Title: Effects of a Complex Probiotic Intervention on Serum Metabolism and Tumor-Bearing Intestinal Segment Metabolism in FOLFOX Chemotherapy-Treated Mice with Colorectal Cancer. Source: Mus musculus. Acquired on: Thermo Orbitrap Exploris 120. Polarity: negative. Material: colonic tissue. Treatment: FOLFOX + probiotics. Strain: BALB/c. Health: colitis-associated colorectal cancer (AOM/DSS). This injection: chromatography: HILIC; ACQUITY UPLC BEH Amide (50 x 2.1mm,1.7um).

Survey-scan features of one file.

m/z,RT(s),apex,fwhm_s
457.280,25,4.7e5,3
253.108,25,4.7e5,3
208.985,26,1.7e6,4
241.072,26,1.6e6,2
269.211,26,1.3e6,4
364.050,26,1.2e6,3
85.029,26,1.1e6,3
533.237,26,7.7e5,2
83.013,26,5.8e5,3
468.222,26,5.8e5,3
210.982,26,4.9e5,4
507.218,26,4.1e5,3
399.183,26,4.0e5,7
227.164,26,2.7e5,3
269.943,27,1.2e6,3
221.081,27,1.1e6,3
187.133,27,7.5e5,3
422.216,27,7.0e5,3
361.198,27,5.8e5,3
254.932,27,5.2e5,3
167.107,27,4.9e5,5
821.569,27,3.6e5,3
255.011,27,3.3e5,3
529.282,27,1.5e6,3
243.195,27,1.1e6,5
606.203,27,9.7e5,5
311.221,27,9.1e5,4
359.045,27,9.0e5,3
357.047,27,8.6e5,3
140.986,27,8.5e5,35
271.959,27,7.4e5,3
269.961,27,6.9e5,3
155.107,27,6.8e5,4
272.943,27,6.4e5,3
303.596,27,4.9e5,3
252.934,27,4.8e5,3
641.328,27,4.6e5,4
628.185,27,3.6e5,3
119.017,27,2.5e5,7
169.849,27,2.2e5,3
265.180,28,1.0e6,5
270.945,28,7.0e5,3
173.118,28,6.8e5,4
437.304,28,6.3e5,3
101.060,28,5.5e5,4
453.230,28,4.3e5,4
134.894,28,4.0e5,15
154.947,28,3.7e5,3
215.164,29,1.4e6,6
313.237,29,4.6e5,8
255.070,29,3.5e5,5
147.066,29,1.9e5,7
395.045,29,7.7e5,5
270.927,29,7.0e5,3
268.929,29,6.4e5,3
180.841,29,5.1e5,5
253.064,29,5.0e5,7
178.843,29,4.7e5,5
633.183,29,2.9e5,3
390.194,29,2.8e5,5
159.965,29,2.8e5,5
388.179,29,2.4e5,4
229.180,29,1.8e5,5
273.980,29,1.7e5,5
344.985,30,1.7e6,5
199.022,30,1.6e6,6
599.281,30,1.5e6,3
210.985,30,1.5e6,5
673.282,30,1.3e6,4
135.029,30,1.2e6,7
644.936,30,9.0e5,4
625.297,30,8.6e5,3
591.008,30,8.5e5,3
840.955,30,8.5e5,3
273.001,30,8.4e5,5
201.996,30,7.0e5,6
251.999,30,6.7e5,6
309.986,30,6.4e5,5
856.928,30,6.2e5,3
208.064,30,5.9e5,6
239.016,30,5.7e5,5
214.995,30,5.7e5,5
818.972,30,5.5e5,2
199.133,30,5.1e5,8
444.082,30,4.4e5,3
824.981,30,4.4e5,3
948.578,30,4.3e5,6
245.564,30,3.8e5,5
198.933,30,3.5e5,5
217.970,30,3.4e5,5
509.150,30,3.4e5,4
597.266,30,3.1e5,5
834.947,30,3.1e5,3
937.524,30,2.8e5,6
181.011,30,2.7e5,7
517.921,30,2.0e5,4
638.256,30,1.9e5,5
961.525,30,1.9e5,5
627.312,30,1.9e5,3
284.991,30,1.7e5,3
541.227,30,6.3e5,6
501.947,30,4.6e5,5
423.236,30,4.1e5,3
246.074,30,3.6e5,6
271.006,30,3.4e5,5
563.209,30,2.7e5,5
385.001,30,2.5e5,4
482.998,30,2.1e5,4
498.973,30,2.0e5,4
445.591,30,2.0e5,3
664.271,30,1.9e5,5
422.978,30,1.7e5,3
1160.573,30,1.7e5,3
201.025,31,6.8e5,11
381.263,31,3.9e5,5
349.201,31,3.5e5,7
511.271,31,2.5e5,3
485.973,31,2.3e5,5
913.525,31,1.9e5,5
151.006,31,1.8e5,3
137.024,31,1.7e5,8
204.033,31,1.6e5,5
106.041,32,1.6e6,14
174.055,32,1.5e6,3
538.082,32,1.3e6,3
168.102,32,9.2e5,3
175.024,32,7.6e5,3
207.050,32,7.5e5,5
531.298,32,6.2e5,7
217.002,32,5.6e5,11
143.991,32,5.3e5,10
348.070,32,3.1e5,3
270.041,32,2.2e5,3
227.128,32,2.2e5,11
412.196,32,2.1e5,5
279.613,32,1.8e5,5
127.076,32,1.6e5,3
147.029,32,1.7e6,5
111.947,32,5.3e5,47
185.117,32,5.0e5,7
445.090,32,3.9e5,5
315.253,32,3.7e5,5
946.564,32,3.5e5,5
350.085,32,3.4e5,5
116.071,32,2.4e5,36
114.056,32,2.0e5,9
79.957,33,1.3e6,46
381.030,33,7.1e5,5
511.166,33,4.2e5,6
496.272,33,3.6e5,4
974.593,33,3.2e5,16
137.986,33,2.3e5,9
363.019,33,2.3e5,5
257.077,33,2.0e5,3
362.163,33,1.6e5,3
116.934,33,1.5e5,4
226.995,34,9.3e5,4
281.574,34,8.4e5,4
193.022,34,8.3e5,3
187.133,34,6.9e5,5
302.062,34,6.9e5,3
391.211,34,6.3e5,5
248.079,34,6.3e5,5
440.227,34,5.1e5,5
336.147,34,3.6e5,4
228.993,34,3.3e5,3
939.540,34,3.0e5,3
194.048,34,2.8e5,4
454.206,34,2.4e5,3
438.212,34,1.6e5,4
175.097,34,1.6e5,7
241.045,34,1.6e5,5
998.593,34,1.6e6,4
416.228,34,1.5e6,3
944.608,34,1.2e6,3
918.593,34,1.0e6,3
962.537,34,6.4e5,4
996.578,34,5.0e5,5
916.578,34,4.6e5,3
1022.593,34,4.5e5,3
982.597,34,3.8e5,4
980.582,34,3.1e5,3
187.097,34,2.9e5,13
231.076,34,2.0e5,11
871.575,35,1.5e6,5
848.578,35,9.1e5,5
850.594,35,8.7e5,4
145.086,35,8.7e5,6
82.946,35,7.5e5,2
936.522,35,6.1e5,9
147.011,35,5.7e5,11
964.548,35,4.6e5,5
364.178,35,3.4e5,6
508.302,35,3.1e5,3
827.553,35,3.1e5,3
241.082,36,1.5e6,3
109.040,36,1.2e6,12
890.589,36,9.4e5,3
896.637,36,6.7e5,3
96.512,36,6.6e5,4
